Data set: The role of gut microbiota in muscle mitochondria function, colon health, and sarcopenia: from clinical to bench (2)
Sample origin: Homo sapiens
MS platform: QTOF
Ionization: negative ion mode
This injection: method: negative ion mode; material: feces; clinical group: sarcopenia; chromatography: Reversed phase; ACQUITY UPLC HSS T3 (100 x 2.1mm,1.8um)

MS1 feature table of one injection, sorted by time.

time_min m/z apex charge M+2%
1.12 350.119 1.4e3 - -
1.12 289.140 1.4e3 - -
1.12 143.046 1.3e3 - -
1.12 82.954 1.2e3 - -
1.12 228.099 1.1e3 - -
1.12 231.135 1.0e3 - -
1.12 244.130 9.7e2 - -
1.12 387.224 8.6e2 - -
1.12 462.145 7.9e2 - -
1.12 226.082 7.3e2 - -
1.12 454.166 6.6e2 - -
1.12 101.025 6.3e2 - -
1.12 313.140 6.0e2 - -
1.12 213.087 5.9e2 - -
1.12 170.045 5.8e2 - -
1.12 332.145 5.5e2 - -
1.12 339.093 5.5e2 - -
1.12 133.051 4.9e2 - -
1.12 359.155 4.9e2 - -
1.12 256.093 4.8e2 - -
1.12 215.104 4.6e2 - -
1.12 355.098 4.6e2 - -
1.12 346.162 4.2e2 - -
1.12 305.086 3.8e2 - -
1.12 373.171 3.5e2 - -
1.13 323.100 1.4e3 - -
1.13 142.051 7.1e2 - -
1.13 173.046 4.9e2 - -
1.13 131.035 4.4e2 - -
1.13 215.057 4.4e2 - -
1.13 205.071 4.2e2 - -
1.13 174.040 4.0e2 - -
1.13 238.073 4.0e2 - -
1.13 413.139 3.9e2 - -
1.13 271.083 3.8e2 - -
1.13 100.041 3.7e2 - -
1.13 272.080 2.8e2 - -
1.14 200.056 9.0e2 - -
1.14 214.071 4.0e2 - -
1.14 273.146 3.6e2 - -
